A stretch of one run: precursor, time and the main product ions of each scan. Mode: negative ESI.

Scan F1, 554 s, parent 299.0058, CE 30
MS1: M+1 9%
59.0127 21
174.9916 14
217.0025 100

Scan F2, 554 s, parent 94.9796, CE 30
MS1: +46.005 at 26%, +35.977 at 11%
76.9689 100
94.9796 46

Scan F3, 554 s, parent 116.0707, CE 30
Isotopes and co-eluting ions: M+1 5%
89.0134 1
116.0707 100

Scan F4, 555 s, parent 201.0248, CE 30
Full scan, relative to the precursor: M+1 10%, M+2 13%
59.0127 100
157.0347 14
201.0249 30

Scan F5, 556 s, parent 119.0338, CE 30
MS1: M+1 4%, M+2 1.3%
50.2332 35
53.7511 29
61.6388 30
61.9873 61
63.5846 29
79.9563 62
94.0289 100
101.7936 32
103.6929 31
115.3604 34

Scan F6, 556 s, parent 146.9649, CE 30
57.9745 3
61.9557 2
61.9872 100

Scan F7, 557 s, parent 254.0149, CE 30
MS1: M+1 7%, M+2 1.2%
61.9556 2
61.9872 100

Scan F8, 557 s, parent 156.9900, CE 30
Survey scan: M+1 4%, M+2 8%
59.0127 100
112.9214 6

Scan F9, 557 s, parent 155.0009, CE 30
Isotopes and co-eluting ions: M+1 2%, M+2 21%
59.0127 100

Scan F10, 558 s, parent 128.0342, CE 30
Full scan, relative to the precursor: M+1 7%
82.0287 2
128.0343 100

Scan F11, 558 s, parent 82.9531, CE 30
66.9581 4
82.9531 100

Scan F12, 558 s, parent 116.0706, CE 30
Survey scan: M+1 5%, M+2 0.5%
89.0134 3
116.0707 100

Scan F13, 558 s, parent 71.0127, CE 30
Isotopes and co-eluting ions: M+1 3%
52.9553 1
53.0022 5
54.0525 1
68.9971 1
71.0128 100

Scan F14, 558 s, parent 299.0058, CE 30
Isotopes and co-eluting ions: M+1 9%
59.0127 22
174.9917 13
217.0026 100

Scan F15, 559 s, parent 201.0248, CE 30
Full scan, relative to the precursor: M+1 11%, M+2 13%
59.0127 100
157.0348 13
201.0249 31

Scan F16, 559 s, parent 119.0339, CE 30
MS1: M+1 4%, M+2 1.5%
61.9872 100
79.9563 53
85.8837 35
94.0287 66

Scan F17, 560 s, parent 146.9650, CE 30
61.9872 100
146.9651 2

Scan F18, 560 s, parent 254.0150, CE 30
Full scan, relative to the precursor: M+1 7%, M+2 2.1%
61.9872 100

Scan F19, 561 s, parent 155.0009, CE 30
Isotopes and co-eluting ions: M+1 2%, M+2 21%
59.0127 100

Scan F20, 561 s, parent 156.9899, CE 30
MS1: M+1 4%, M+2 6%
59.0128 100
112.9214 5

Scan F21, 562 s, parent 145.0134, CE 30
59.0127 34
70.0288 47
71.0127 61
74.0236 100
84.0443 36
87.0077 33
99.0802 36
101.0596 47
101.0709 64
115.0026 80
116.0342 46
145.0133 89

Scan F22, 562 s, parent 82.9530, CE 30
66.9581 4
82.9531 100

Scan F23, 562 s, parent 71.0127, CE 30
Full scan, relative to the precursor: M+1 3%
53.0021 4
68.9971 1
71.0128 100

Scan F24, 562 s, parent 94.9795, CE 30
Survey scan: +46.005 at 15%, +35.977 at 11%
76.9690 100
94.9796 48

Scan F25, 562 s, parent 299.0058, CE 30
59.0127 21
174.9917 15
217.0026 100

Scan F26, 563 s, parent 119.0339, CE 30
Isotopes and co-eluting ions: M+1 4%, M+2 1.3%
61.9872 100
65.9525 25
85.8818 23
94.0287 35
98.0778 24
117.1331 26

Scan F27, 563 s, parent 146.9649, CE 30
61.9872 100

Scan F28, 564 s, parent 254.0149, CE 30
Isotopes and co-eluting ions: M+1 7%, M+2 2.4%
61.9556 2
61.9872 100

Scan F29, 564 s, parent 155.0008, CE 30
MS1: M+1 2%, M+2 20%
59.0127 100

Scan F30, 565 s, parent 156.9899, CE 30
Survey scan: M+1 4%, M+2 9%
59.0127 100
112.9214 5

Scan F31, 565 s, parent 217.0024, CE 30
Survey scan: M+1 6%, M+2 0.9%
59.0127 100
173.0124 12
174.9916 36
217.0025 38

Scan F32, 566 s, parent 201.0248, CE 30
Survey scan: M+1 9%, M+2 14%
59.0127 100
157.0348 13
201.0249 30

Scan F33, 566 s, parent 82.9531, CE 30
66.9581 3
82.9530 100

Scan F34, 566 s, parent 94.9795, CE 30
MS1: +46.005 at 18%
76.9689 100
94.9795 45

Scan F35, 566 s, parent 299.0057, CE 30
59.0127 21
174.9917 14
217.0026 100

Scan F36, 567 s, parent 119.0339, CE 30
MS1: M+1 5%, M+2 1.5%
61.9872 100
77.8003 18
79.6363 18
86.6835 16
93.7122 16
94.0287 28
113.5460 17

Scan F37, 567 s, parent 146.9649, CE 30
61.9872 100

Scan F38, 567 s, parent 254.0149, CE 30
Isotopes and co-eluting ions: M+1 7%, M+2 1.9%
61.9872 100

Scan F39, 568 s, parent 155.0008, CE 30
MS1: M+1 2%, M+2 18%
59.0127 100

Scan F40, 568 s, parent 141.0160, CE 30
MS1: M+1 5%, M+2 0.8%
59.0127 100
85.8873 2
129.0483 2

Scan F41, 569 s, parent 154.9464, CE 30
59.0127 100
154.9465 28

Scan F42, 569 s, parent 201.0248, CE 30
59.0127 100
157.0348 13
201.0249 30

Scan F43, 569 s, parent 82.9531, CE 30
66.9581 3
82.9531 100

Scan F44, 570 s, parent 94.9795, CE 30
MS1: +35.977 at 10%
76.9689 100
94.9795 45

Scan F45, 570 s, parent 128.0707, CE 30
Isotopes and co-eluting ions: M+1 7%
82.0287 1
128.0707 100

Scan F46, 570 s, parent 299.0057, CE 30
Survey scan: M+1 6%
59.0127 23
174.9916 14
217.0025 100

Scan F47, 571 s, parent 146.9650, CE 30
61.9872 100
146.9648 2

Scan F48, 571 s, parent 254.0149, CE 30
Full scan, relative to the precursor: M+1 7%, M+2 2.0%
61.9872 100

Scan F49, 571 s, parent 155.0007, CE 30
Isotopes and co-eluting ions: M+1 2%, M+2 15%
59.0127 100

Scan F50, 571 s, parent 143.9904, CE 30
61.9872 100
71.0128 9
72.0161 6
96.9233 3
115.9939 3
125.9905 10
138.0853 3

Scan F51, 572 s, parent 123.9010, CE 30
79.9562 1
94.0287 1
123.9010 100

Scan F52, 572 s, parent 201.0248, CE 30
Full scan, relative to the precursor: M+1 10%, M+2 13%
59.0127 100
157.0348 12
201.0249 30

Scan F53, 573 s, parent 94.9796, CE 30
76.9689 100
94.9795 41

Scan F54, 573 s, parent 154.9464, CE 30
59.0127 100
154.9464 28

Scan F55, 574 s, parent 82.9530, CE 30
66.9581 3
82.9531 100

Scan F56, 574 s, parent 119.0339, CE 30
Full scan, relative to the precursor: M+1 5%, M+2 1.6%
61.9872 100
71.0009 21
77.9955 21
78.8870 22
94.0287 40
102.9299 22

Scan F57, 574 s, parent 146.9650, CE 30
61.9872 100
146.9651 2

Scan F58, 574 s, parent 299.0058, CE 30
59.0127 22
174.9917 15
217.0026 100

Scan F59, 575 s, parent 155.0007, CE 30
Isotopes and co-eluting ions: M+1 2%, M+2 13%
59.0128 100
136.9357 2

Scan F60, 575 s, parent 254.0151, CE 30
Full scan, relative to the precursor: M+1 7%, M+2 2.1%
61.9872 100

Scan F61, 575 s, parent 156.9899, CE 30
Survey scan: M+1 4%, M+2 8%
59.0128 100
61.0170 2
112.9215 6

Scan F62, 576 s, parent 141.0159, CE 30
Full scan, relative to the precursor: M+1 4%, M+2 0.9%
59.0127 100

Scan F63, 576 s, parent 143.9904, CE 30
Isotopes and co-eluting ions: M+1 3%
61.9872 100
71.0128 8
72.0160 9
83.0490 4
103.9888 3
105.0632 4
125.9903 10
141.9853 8

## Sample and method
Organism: Mus musculus
Mass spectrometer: Thermo Q Exactive HF-X Orbitrap
Genotype: hepatic Pptc7 knockout
Extract: acetonitrile/methanol/water 4/4/2
Treatment: fasting 18 h
Material: Liver
Method: HILIC negative mode
This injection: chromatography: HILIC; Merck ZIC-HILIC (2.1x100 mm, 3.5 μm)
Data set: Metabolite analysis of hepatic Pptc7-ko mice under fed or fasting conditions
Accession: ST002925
